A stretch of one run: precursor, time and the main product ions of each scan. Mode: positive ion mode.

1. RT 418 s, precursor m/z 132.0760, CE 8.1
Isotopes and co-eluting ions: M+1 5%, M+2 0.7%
116.0490 12
132.0753 999

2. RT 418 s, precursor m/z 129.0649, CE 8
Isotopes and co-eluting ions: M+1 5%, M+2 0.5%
128.1156 16
129.0643 999
129.1028 18

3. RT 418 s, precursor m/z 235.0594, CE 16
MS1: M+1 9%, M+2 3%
121.0031 28
125.1029 87
126.1134 32
127.0808 67
132.0154 47
138.1029 31
139.0471 65
146.0765 16
153.1043 34
159.0430 26
164.0791 42
208.0703 33
218.0545 22
223.1947 21
235.0580 999

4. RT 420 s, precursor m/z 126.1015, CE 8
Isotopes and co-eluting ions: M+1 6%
109.0477 8
126.1014 999

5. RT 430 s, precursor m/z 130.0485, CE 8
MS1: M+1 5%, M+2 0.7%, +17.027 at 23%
102.0536 40
130.0477 999

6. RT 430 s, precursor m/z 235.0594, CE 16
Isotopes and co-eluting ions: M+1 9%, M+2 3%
110.0679 100
112.1088 123
112.1383 17
122.0677 157
125.0632 87
130.0503 74
140.0864 49
160.1341 95
183.1208 59
185.9849 158
207.0873 74
213.1652 61
217.0492 89
235.0585 999

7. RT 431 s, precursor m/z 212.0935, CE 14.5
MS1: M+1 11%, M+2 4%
104.1155 46
107.0143 58
119.0154 49
121.0289 48
123.0112 45
125.0669 49
125.0904 61
126.1012 149
131.0490 48
140.1144 62
141.0986 65
142.0955 123
147.0460 75
150.0995 49
159.0678 42
169.1421 42
176.0711 999
212.0909 362

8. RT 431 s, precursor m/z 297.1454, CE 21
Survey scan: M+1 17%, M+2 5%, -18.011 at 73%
100.0751 240
111.0897 438
115.0872 725
121.0311 362
125.0912 327
152.1161 344
176.0744 639
202.0875 561
211.1515 238
212.0911 274
238.1093 334
239.1043 456
243.1118 381
261.1225 693
279.1383 365
280.1173 999
281.1473 501
297.1454 618

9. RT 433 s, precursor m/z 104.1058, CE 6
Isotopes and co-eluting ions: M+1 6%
104.0116 44
104.1051 999

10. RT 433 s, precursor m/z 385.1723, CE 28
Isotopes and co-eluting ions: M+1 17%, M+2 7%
130.0485 276
130.0855 38
131.1157 121
147.0742 98
239.1041 999
240.1071 91

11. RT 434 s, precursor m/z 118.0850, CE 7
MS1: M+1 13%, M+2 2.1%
100.1109 50
118.0850 999

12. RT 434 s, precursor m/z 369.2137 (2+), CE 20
114.1017 141
129.0643 999
129.0999 115
132.0757 143
155.0795 162
157.0951 230
158.1268 295
238.1085 380
239.1033 274
266.1022 476
281.1503 179
332.1613 193
350.1701 578
351.1741 118
351.2046 301
367.2029 148
367.2372 114
369.2129 474

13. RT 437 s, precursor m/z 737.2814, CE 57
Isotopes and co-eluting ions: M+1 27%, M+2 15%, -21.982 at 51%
261.0858 999

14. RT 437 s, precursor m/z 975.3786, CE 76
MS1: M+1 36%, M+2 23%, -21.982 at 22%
129.0943 485
143.0783 419
239.1065 999
277.0577 810
280.2806 100
290.1467 177
309.1465 177
729.4035 242

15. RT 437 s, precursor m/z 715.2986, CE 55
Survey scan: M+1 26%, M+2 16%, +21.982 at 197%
131.1169 45
239.1042 999

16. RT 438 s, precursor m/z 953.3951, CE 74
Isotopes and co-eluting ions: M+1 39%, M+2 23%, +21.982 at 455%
143.0809 82
211.0501 150
239.1032 999
262.0783 71
281.1238 162
337.2136 93
345.2357 186
683.2620 79
754.4672 178
898.5578 225

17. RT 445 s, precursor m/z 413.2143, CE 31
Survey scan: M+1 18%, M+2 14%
113.0690 50
113.1063 49
114.0531 36
116.0693 281
127.0847 71
129.1008 41
130.0952 86
130.1302 40
155.0802 39
157.1073 40
158.0903 105
159.0739 36
174.0836 53
175.1169 999
176.1203 89
238.1094 80
239.1045 128
240.1077 40

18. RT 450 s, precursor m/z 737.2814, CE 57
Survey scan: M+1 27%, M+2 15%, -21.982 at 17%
131.1145 50
157.1321 31
261.0856 999

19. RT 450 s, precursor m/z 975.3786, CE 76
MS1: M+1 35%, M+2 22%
261.0894 999
263.0946 588
315.0158 126

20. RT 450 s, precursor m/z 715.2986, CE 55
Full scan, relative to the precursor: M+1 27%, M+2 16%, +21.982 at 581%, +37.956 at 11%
131.1184 39
159.0606 35
192.0544 38
209.1164 35
229.1144 38
239.0444 42
239.1039 999
285.1464 30
312.1421 38
459.1440 32

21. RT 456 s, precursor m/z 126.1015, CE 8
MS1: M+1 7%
111.0897 11
126.1012 999

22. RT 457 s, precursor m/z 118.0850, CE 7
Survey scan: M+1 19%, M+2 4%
104.0578 20
105.0691 9
118.0845 999

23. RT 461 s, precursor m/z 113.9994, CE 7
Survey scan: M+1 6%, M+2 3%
113.0214 18
113.1067 147
113.9989 999
114.0354 323
114.0629 85
114.1023 262
114.1275 57
114.1465 18

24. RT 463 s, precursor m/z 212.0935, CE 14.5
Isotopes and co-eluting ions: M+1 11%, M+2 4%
108.9920 61
121.0307 85
122.0335 46
123.0084 283
125.0941 155
126.1012 51
127.0847 35
132.0474 64
135.0103 57
141.0981 43
147.0465 87
154.0944 39
158.0604 134
159.0652 48
168.1122 50
176.0710 999
177.0736 85
212.0932 229

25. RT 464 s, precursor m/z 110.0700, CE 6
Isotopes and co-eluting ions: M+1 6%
110.0701 999
110.0990 26

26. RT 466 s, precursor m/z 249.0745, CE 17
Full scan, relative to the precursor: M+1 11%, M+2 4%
102.0885 80
107.0563 103
110.0574 138
112.1091 76
116.0688 155
128.0676 149
132.0116 80
136.0597 99
151.0348 102
182.0777 170
194.0772 109
196.9649 92
223.9734 999
230.0888 168
231.0574 91
231.1006 150
231.2100 74
249.0741 735

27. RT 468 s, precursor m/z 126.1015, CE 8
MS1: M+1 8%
100.0855 9
126.1011 999

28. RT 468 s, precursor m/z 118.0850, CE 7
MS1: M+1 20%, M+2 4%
116.9978 56
117.1007 26
118.0575 14
118.0850 999

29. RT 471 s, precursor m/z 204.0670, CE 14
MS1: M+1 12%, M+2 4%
101.0040 99
102.0426 51
103.0198 820
104.0208 70
105.0121 61
113.1031 70
130.0322 97
131.0140 428
141.0361 64
147.0439 138
148.0407 141
158.0611 63
159.0448 999
170.0965 59
176.0719 55
185.1350 67
188.0692 59
204.0661 469

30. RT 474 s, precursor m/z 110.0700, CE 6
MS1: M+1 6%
109.0753 64
110.0698 999
110.2365 14
110.4190 18

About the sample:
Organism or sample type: Homo sapiens
MS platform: Agilent 6550 QTOF
Material: follicular fluid
Method: HILIC positive mode
This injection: sample source: Follicular fluid; fertility status: Control
Data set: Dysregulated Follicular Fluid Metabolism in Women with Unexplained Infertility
